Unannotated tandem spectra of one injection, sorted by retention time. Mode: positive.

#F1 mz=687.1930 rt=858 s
223.090 9
224.078 9
281.052 21
283.048 8
298.109 11
343.017 10
344.017 13
357.067 17
358.065 9
358.079 16
429.103 20
430.093 35
430.114 9
431.084 41
431.102 37
432.087 100
432.346 14
433.076 9

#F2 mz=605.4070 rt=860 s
161.135 21
281.224 48
320.251 24
327.189 21
504.427 21
514.011 100
587.431 22
603.093 21

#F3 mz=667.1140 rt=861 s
135.120 89
136.120 41
198.136 100
341.020 45
341.258 61
342.024 43
406.873 45
410.775 100
438.284 89
442.382 50
495.311 50
584.970 64
627.504 73
630.491 45
650.648 55

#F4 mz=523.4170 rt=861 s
83.090 65
165.097 54
207.036 62
225.099 49
249.173 51
256.224 51
308.091 57
398.261 54
482.402 100
487.187 51

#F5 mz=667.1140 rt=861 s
122.926 27
252.262 30
356.069 30
381.744 73
382.382 48
430.096 100
481.430 34
583.893 39
585.393 40
610.482 27
617.403 30

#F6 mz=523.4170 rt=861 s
124.089 36
268.263 68
293.201 32
295.259 41
299.314 36
351.222 48
369.238 100
483.357 38

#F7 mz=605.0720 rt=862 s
211.132 56
324.196 67
331.183 75
354.297 69
380.739 67
471.343 50
521.121 50
574.164 100
593.827 64
605.076 53

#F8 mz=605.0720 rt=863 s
250.220 32
462.295 32
605.066 100

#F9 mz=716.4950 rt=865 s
132.064 50
133.085 50
327.257 52
328.255 43
489.321 100
493.832 43
527.388 57
562.364 48
591.448 57
621.876 60
651.854 43
681.470 95
702.382 57
712.940 48

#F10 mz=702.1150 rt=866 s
310.202 51
319.126 64
355.064 56
503.306 79
538.402 67
576.307 100
590.387 51
659.444 46
673.452 62
673.785 79

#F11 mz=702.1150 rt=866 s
177.111 33
214.116 33
249.215 32
277.204 32
345.225 32
393.261 33
447.240 32
469.371 35
503.307 100
547.439 43
607.395 30
665.447 30

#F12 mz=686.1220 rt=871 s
203.060 34
209.025 36
259.168 36
267.004 50
272.841 34
332.215 45
389.022 41
427.258 38
451.295 38
476.036 52
541.338 39
585.372 32
678.455 36
686.119 100

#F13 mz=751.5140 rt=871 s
336.998 13
375.317 5
379.704 6
439.318 6
449.280 6
456.928 14
567.549 6
640.236 8
715.546 5
751.524 100

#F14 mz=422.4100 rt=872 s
89.059 5
123.117 3
133.087 3
135.112 5
243.181 3
299.153 3
304.009 3
310.098 3
322.139 5
339.280 4
340.094 3
340.357 100
340.385 3
341.369 21
352.144 3
365.113 3
365.162 5

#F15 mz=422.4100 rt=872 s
82.065 7
95.086 5
221.113 5
259.061 9
259.248 9
299.251 5
338.239 6
340.058 6
340.353 100
340.369 79
341.116 6
341.346 7
341.361 31
404.387 8

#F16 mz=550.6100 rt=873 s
93.073 83
159.067 100
287.176 83
296.005 87
336.984 79
343.092 79
381.298 92

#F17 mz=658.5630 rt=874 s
133.086 59
247.102 40
364.659 37
390.879 36
400.181 33
414.261 36
611.517 29
614.400 100

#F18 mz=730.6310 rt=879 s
101.103 78
207.100 100
235.096 39
448.299 35
503.303 35
647.498 43

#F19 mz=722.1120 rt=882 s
292.264 38
327.265 35
363.103 58
424.292 35
456.808 81
470.363 46
553.376 40
596.938 42
610.409 40
622.426 44
636.909 48
641.303 46
669.028 67
681.478 35
687.424 100
698.954 35
711.201 48

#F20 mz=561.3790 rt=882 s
98.991 52
103.017 95
221.907 67
226.182 86
255.234 50
393.058 81
393.219 43
443.162 43
449.274 100

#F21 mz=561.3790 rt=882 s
313.132 100
313.820 77
430.244 77
544.536 85

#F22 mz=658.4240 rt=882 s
133.084 49
177.111 38
179.178 38
247.017 68
250.920 83
306.206 40
401.735 53
441.268 100
459.260 51
505.981 38
566.508 51
620.496 51
656.081 43

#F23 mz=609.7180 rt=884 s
231.073 100
273.152 61
373.190 65
526.854 65
570.387 58
575.461 58
577.121 58

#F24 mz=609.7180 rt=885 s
74.093 65
330.371 53
333.196 53
333.286 71
356.161 62
369.166 85
417.239 76
450.471 53
485.228 74
502.255 100
569.393 62

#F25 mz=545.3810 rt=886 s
173.081 21
224.024 20
319.159 100
375.214 31

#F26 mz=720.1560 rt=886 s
229.009 54
281.176 54
283.304 56
289.103 100
342.718 49
381.739 49
410.263 49
427.460 70
441.293 44
442.297 58
465.926 74
468.809 49
503.571 44
504.383 54
508.966 47
525.313 58
642.316 47

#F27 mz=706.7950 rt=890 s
173.115 64
176.035 77
441.306 56
461.293 46
505.133 51
539.256 56
545.376 46
568.602 92
607.392 46
615.694 67
660.476 100
663.446 49

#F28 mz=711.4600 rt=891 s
448.314 100
462.844 39
544.272 50
566.484 48
584.896 57
666.454 43

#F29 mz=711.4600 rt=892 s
174.126 93
398.047 86
435.171 75
483.833 79
523.470 68
535.240 86
541.910 100
544.287 64
629.928 64
648.430 89
664.453 96
668.604 71
670.443 89

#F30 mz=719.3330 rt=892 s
64.977 48
164.925 45
280.270 100
302.069 85
322.312 48
345.921 67
379.139 50
491.447 60
536.037 75
566.175 53

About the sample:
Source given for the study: cover crops
Preparation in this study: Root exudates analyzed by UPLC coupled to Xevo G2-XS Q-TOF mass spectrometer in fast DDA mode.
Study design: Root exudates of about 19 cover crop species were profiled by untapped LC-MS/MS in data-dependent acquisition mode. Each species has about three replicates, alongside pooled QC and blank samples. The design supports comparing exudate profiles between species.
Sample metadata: material: root exudate
Study: CoverCrop RootExudates LCMS/MS DDA
Keywords: cover crops
